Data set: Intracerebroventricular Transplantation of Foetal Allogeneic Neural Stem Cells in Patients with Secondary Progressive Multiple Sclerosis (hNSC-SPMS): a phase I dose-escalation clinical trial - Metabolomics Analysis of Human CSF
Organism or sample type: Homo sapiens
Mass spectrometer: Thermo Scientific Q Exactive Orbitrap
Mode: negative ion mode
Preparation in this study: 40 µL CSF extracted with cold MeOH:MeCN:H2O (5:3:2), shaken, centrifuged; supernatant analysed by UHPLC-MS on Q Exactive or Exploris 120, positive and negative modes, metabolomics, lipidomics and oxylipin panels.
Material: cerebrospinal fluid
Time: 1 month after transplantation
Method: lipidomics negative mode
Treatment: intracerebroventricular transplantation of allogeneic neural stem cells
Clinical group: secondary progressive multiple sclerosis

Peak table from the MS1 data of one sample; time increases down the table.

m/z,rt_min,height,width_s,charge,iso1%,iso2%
250.8668,1.23,1.8e4,4,-,-,-
581.1038,1.23,1.2e4,5,-,-,-
223.8395,1.23,9.4e3,4,-,-,-
188.0924,1.24,9.0e3,3,-,-,-
150.0662,1.25,7.9e4,6,-,-,-
207.1134,1.25,5.6e4,110,-,-,-
148.0758,1.25,3.7e4,53,-,-,-
200.1283,1.25,1.6e4,11,-,-,-
267.1356,1.25,1.4e4,9,-,-,-
284.1700,1.25,1.2e4,4,-,-,-
172.1415,1.25,8.2e3,4,-,-,-
236.8703,1.26,2.9e4,40,-,-,-
245.1509,1.26,1.5e4,3,-,-,-
135.0440,1.26,1.5e4,13,-,-,-
214.1086,1.26,1.2e4,2,-,-,-
282.1827,1.26,1.0e4,3,-,-,-
157.0610,1.26,1.7e4,51,-,-,-
279.1718,1.26,1.3e4,2,-,-,-
189.1240,1.26,9.8e3,6,-,-,-
223.1329,1.27,1.7e4,7,-,-,-
133.0760,1.27,8.0e3,4,-,-,-
140.0705,1.28,6.6e4,10,-,-,-
225.1599,1.28,1.7e4,11,-,-,-
192.1020,1.28,1.3e4,6,-,-,-
166.9742,1.28,1.2e4,3,-,-,-
272.8612,1.28,1.0e4,4,-,-,-
270.2154,1.28,1.9e4,10,-,-,-
254.1508,1.29,1.8e4,4,-,-,-
655.1594,1.29,1.3e4,6,-,-,-
201.1030,1.29,9.6e3,2,-,-,-
436.2059,1.30,1.9e4,15,-,-,-
264.1355,1.30,1.9e4,55,-,-,-
214.1890,1.30,1.4e4,10,-,-,-
595.1218,1.30,2.8e4,63,-,-,-
211.1333,1.30,1.8e4,15,-,-,-
294.1824,1.30,1.5e4,9,-,-,-
156.1019,1.30,1.3e4,16,-,-,-
197.1539,1.30,1.2e4,12,-,-,-
217.0986,1.30,1.1e4,4,-,-,-
150.0662,1.31,7.3e4,2,-,-,-
146.9649,1.31,7.2e4,21,-,-,-
156.8938,1.31,7.0e4,3,-,-,-
497.1676,1.31,3.5e4,16,1,30,-
228.1236,1.31,2.0e4,11,-,-,-
314.9685,1.31,1.3e4,5,-,-,-
177.8592,1.31,1.3e4,16,-,-,-
167.1179,1.31,9.7e3,2,-,-,-
196.0973,1.31,2.1e4,22,-,-,-
227.1399,1.31,2.0e4,60,-,-,-
746.1377,1.31,1.4e4,17,-,-,-
174.8599,1.31,1.4e4,14,-,-,-
183.1022,1.32,1.7e4,22,-,-,-
169.0861,1.32,1.5e4,50,-,-,-
160.9346,1.32,1.4e4,19,-,-,-
167.0817,1.33,6.3e4,81,-,-,-
223.1221,1.33,4.9e4,7,-,-,-
223.1079,1.33,3.0e4,4,-,-,-
257.1510,1.33,2.0e4,16,-,-,-
199.1084,1.33,1.9e4,59,-,-,-
327.1929,1.33,1.5e4,3,-,-,-
183.1381,1.33,1.3e4,9,-,-,-
134.0600,1.33,1.2e4,9,-,-,-
173.0923,1.33,1.1e4,11,-,-,-
191.1182,1.33,1.1e4,5,-,-,-
176.0919,1.33,1.1e4,7,-,-,-
137.0233,1.33,8.4e3,3,-,-,-
143.0451,1.33,5.7e4,3,-,-,-
297.2438,1.33,3.2e4,62,-,-,-
134.0459,1.33,2.0e4,5,-,-,-
473.2178,1.33,1.7e4,2,-,-,-
131.0602,1.33,1.7e4,18,-,-,-
358.0136,1.33,1.4e4,2,-,-,-
218.0940,1.33,1.2e4,2,-,-,-
447.1345,1.34,5.5e4,6,-,-,-
248.0794,1.34,4.8e4,18,-,-,-
239.1401,1.34,3.3e4,9,-,-,-
203.0291,1.34,2.9e4,14,-,-,-
281.2490,1.34,2.2e4,14,-,-,-
222.2212,1.34,1.5e4,4,-,-,-
310.1774,1.34,1.4e4,6,-,-,-
157.1225,1.35,7.5e4,62,1,13,-
156.8938,1.35,7.2e4,15,-,-,-
390.0771,1.35,3.0e4,62,-,-,-
186.1574,1.35,1.5e4,13,-,-,-
136.0756,1.35,8.3e3,4,-,-,-
138.0742,1.35,7.8e3,5,-,-,-
194.9051,1.35,7.6e4,49,-,-,-
222.9334,1.35,5.5e4,6,-,-,-
214.1444,1.35,2.4e4,11,-,-,-
189.0773,1.35,2.2e4,5,-,-,-
200.0821,1.35,1.8e4,13,-,-,-
224.1282,1.35,1.6e4,3,-,-,-
144.1017,1.35,1.5e4,8,-,-,-
215.0927,1.35,1.5e4,6,-,-,-
155.0703,1.35,1.3e4,14,-,-,-
150.0663,1.36,7.8e4,5,-,-,-
174.0010,1.36,2.0e4,2,-,-,-
206.1291,1.36,1.6e4,16,-,-,-
178.0865,1.36,1.6e4,7,-,-,-
144.0656,1.37,2.4e4,59,-,-,-
